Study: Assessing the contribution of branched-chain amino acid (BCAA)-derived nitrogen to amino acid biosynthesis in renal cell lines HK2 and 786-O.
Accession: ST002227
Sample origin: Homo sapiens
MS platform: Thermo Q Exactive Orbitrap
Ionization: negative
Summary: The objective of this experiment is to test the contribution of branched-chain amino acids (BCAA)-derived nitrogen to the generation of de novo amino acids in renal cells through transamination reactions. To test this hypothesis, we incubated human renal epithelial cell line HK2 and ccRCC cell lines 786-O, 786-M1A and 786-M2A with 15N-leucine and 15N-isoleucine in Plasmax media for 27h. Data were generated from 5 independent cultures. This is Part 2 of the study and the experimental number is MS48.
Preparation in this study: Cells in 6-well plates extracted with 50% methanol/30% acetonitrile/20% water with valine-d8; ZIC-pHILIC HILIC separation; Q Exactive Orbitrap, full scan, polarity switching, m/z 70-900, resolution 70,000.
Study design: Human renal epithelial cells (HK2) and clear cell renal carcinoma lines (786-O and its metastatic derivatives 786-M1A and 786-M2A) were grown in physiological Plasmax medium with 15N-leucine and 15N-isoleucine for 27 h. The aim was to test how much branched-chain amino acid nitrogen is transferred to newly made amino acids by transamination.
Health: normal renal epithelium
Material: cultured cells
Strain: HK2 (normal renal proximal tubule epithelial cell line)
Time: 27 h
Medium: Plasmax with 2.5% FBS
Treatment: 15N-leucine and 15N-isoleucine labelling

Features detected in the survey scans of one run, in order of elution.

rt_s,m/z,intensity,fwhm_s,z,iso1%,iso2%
607,76.970,3.4e5,15,-,-,-
607,219.185,8.7e4,11,-,-,-
607,193.020,7.3e4,16,-,-,-
607,145.078,5.6e4,14,-,-,-
607,300.092,5.3e4,13,-,-,-
608,113.035,7.4e5,15,1,5,-
608,138.019,6.1e5,6,-,-,-
608,305.010,5.5e5,13,-,-,-
608,382.988,1.2e5,11,-,-,-
608,308.097,1.1e5,13,-,-,-
610,216.023,4.2e5,16,-,-,-
610,285.081,3.0e5,11,-,-,-
610,132.043,2.1e5,14,-,-,-
610,95.025,7.0e4,20,-,-,-
610,215.028,5.9e4,18,-,-,-
611,107.934,3.6e5,128,-,-,-
611,153.027,3.0e5,16,-,-,-
611,196.866,2.5e5,50,-,-,-
611,94.993,1.1e5,20,-,-,-
611,364.956,6.4e4,13,-,-,-
611,306.009,6.1e4,11,-,-,-
611,337.905,5.5e4,5,-,-,-
612,203.833,2.4e5,77,-,-,-
612,145.123,1.6e5,199,-,-,-
612,258.991,8.1e4,15,-,-,-
612,298.984,7.6e4,14,-,-,-
612,365.134,6.5e4,13,-,-,-
613,249.054,2.1e5,16,1,11,-
615,140.978,9.4e4,44,-,-,-
616,222.764,7.7e4,15,-,-,-
616,219.185,7.6e4,5,-,-,-
616,274.879,5.6e4,13,-,-,-
617,146.965,4.2e5,38,-,-,-
617,206.949,8.0e4,38,-,-,-
617,262.906,7.3e4,14,-,-,-
618,205.831,2.6e5,78,-,-,-
618,162.959,2.5e5,39,-,-,-
618,294.903,1.5e5,14,-,-,-
618,207.829,1.1e5,106,-,-,-
618,171.847,1.0e5,28,-,-,-
618,166.957,9.0e4,59,-,-,-
618,400.867,8.7e4,11,-,-,-
618,224.762,6.8e4,13,-,-,-
618,94.977,6.3e4,15,-,-,-
620,76.970,3.3e5,41,-,-,-
620,228.931,3.1e5,19,-,-,-
620,78.919,1.8e5,45,-,-,-
620,334.895,1.4e5,16,-,-,-
620,188.939,1.2e5,40,-,-,-
620,117.928,1.2e5,43,-,-,-
620,222.914,1.0e5,18,-,-,-
620,273.882,9.6e4,43,-,-,-
620,330.860,8.7e4,34,-,-,-
620,196.902,7.9e4,44,-,-,-
620,126.905,6.8e4,52,-,-,-
621,272.882,4.7e5,42,-,-,-
621,156.943,1.8e5,50,-,-,-
621,332.858,9.3e4,37,-,-,-
621,116.959,6.9e4,54,-,-,-
621,328.878,6.4e4,15,-,-,-
621,94.983,6.0e4,15,-,-,-
622,286.911,5.3e5,5,-,-,-
622,210.931,3.8e5,5,-,-,-
622,313.930,3.6e5,43,-,-,-
622,127.897,3.6e5,116,-,-,-
622,195.905,2.9e5,49,-,-,-
622,233.923,2.8e5,44,-,-,-
622,288.908,2.2e5,6,-,-,-
622,252.883,2.1e5,42,-,-,-
622,254.881,2.0e5,43,-,-,-
622,155.946,1.7e5,72,1,15,-
622,292.891,1.7e5,40,-,-,-
622,94.993,1.2e5,14,-,-,-
622,192.911,1.0e5,47,-,-,-
622,350.859,8.6e4,37,-,-,-
622,477.985,6.8e4,5,-,-,-
622,391.907,6.1e4,35,-,-,-
622,189.012,5.2e4,5,-,-,-
623,90.971,7.8e5,48,-,-,-
623,170.996,6.6e5,35,-,-,-
623,84.009,5.0e5,27,-,-,-
623,235.953,4.9e5,47,-,-,-
623,664.116,3.9e5,11,1,41,-
623,310.901,3.1e5,39,-,-,-
623,114.936,2.5e5,94,-,-,-
623,372.021,1.7e5,9,-,-,-
623,456.004,8.3e4,6,-,-,-
623,110.024,6.9e4,92,-,-,-
623,314.929,6.6e4,20,-,-,-
623,370.868,6.5e4,11,-,-,-
623,198.864,6.3e4,20,-,-,-
623,260.023,6.2e4,8,-,-,-
625,105.936,7.7e5,73,-,-,-
625,194.868,3.0e5,28,-,-,-
625,355.977,1.9e5,4,-,-,-
625,99.045,1.7e5,52,-,-,-
625,247.989,1.1e5,6,-,-,-
625,173.045,1.0e5,14,-,-,-
625,336.898,6.8e4,10,-,-,-
626,350.039,4.4e5,9,-,-,-
626,411.089,2.4e5,5,-,-,-
626,679.105,2.1e5,9,-,-,-
626,244.118,1.4e5,7,-,-,-
626,105.032,1.0e5,7,-,-,-
626,215.092,8.5e4,7,-,-,-
626,351.036,7.6e4,5,-,-,-
626,175.060,7.2e4,16,-,-,-
626,94.029,6.8e4,50,-,-,-
627,219.063,6.8e5,9,1,6,-
627,140.071,2.4e5,11,-,-,-
627,189.076,2.3e5,9,-,-,-
627,127.076,1.6e5,196,-,-,-
627,157.050,1.0e5,97,-,-,-
627,216.087,7.0e4,4,-,-,-
628,129.038,3.2e5,5,-,-,-
628,386.002,2.1e5,9,-,-,-
628,344.023,1.9e5,10,-,-,-
628,207.102,1.4e5,202,-,-,-
628,94.982,1.3e5,14,-,-,-
628,245.077,1.2e5,6,-,-,-
628,185.056,9.9e4,11,-,-,-
630,305.044,4.4e5,14,-,-,-
630,657.123,4.3e5,14,-,-,-
630,175.024,3.6e5,12,-,-,-
630,346.055,3.0e5,14,-,-,-
630,152.035,2.7e5,501,-,-,-
630,366.989,1.7e5,11,-,-,-
630,197.056,1.4e5,7,-,-,-
630,160.007,1.4e5,12,-,-,-
630,135.540,1.1e5,16,-,-,-
631,329.053,7.1e5,16,-,-,-
631,76.521,6.1e5,14,-,-,-
631,288.065,4.6e5,12,-,-,-
631,406.000,4.0e5,14,1,39,-
631,273.085,3.5e5,12,-,-,-
631,304.060,2.8e5,20,-,-,-
631,144.066,2.3e5,17,-,-,-
631,228.098,1.9e5,12,-,-,-
631,129.540,1.7e5,10,-,-,-
631,289.062,1.6e5,5,-,-,-
631,143.046,1.5e5,7,-,-,-
631,76.770,1.2e5,11,-,-,-
631,257.078,6.3e4,10,-,-,-
632,321.087,3.0e5,14,-,-,-
632,262.085,3.0e5,9,-,-,-
632,110.985,2.2e5,12,-,-,-
632,177.033,2.1e5,7,-,-,-
632,260.088,2.0e5,6,-,-,-
632,254.077,2.0e5,10,-,-,-
632,190.056,1.9e5,9,-,-,-
632,275.087,1.4e5,9,-,-,-
633,306.129,6.3e5,16,-,-,-
633,306.099,5.8e5,12,-,-,-
633,153.032,5.4e5,12,-,-,-
633,306.017,4.2e5,15,-,-,-
633,306.026,3.6e5,12,-,-,-
633,306.041,2.9e5,17,-,-,-
633,310.071,2.8e5,10,-,-,-
633,387.999,2.7e5,10,-,-,-
633,306.006,2.3e5,4,-,-,-
635,129.092,6.0e5,74,-,-,-
635,658.120,2.4e5,14,1,34,-
635,330.053,1.7e5,14,-,-,-
635,87.055,6.8e4,15,-,-,-
635,91.996,5.3e4,19,-,-,-
636,475.110,6.4e5,11,-,-,-
636,125.900,4.9e5,6,-,-,-
636,153.036,3.6e5,12,-,-,-
636,476.108,2.8e5,15,-,-,-
636,170.045,2.2e5,11,-,-,-
636,273.092,1.8e5,9,-,-,-
636,357.133,1.7e5,7,-,-,-
636,236.976,1.5e5,13,-,-,-
636,184.001,9.3e4,14,-,-,-
637,293.098,4.2e5,13,-,-,-
637,204.050,3.9e5,14,-,-,-
637,146.093,3.5e5,10,-,-,-
637,145.995,3.2e5,6,-,-,-
637,146.059,3.2e5,11,-,-,-
637,80.965,2.6e5,112,-,-,-
637,329.062,2.2e5,20,-,-,-
637,680.103,1.5e5,7,-,-,-
637,317.073,1.3e5,6,-,-,-
637,184.061,6.8e4,15,-,-,-
637,379.976,6.8e4,11,-,-,-
637,434.086,6.2e4,8,-,-,-
638,146.035,5.7e5,9,-,-,-
638,202.003,5.6e5,15,-,-,-
638,497.092,5.3e5,15,1,39,-
638,146.056,5.2e5,9,-,-,-
638,232.058,3.6e5,11,-,-,-
638,146.032,3.3e5,17,-,-,-
638,234.978,2.5e5,15,-,-,-
638,294.095,1.9e5,11,-,-,-
638,116.934,1.8e5,10,-,-,-
638,519.074,1.6e5,12,-,-,-
638,244.170,6.4e4,11,-,-,-
639,337.062,5.3e5,14,-,-,-
639,146.066,3.8e5,9,-,-,-
639,134.061,2.3e5,9,-,-,-
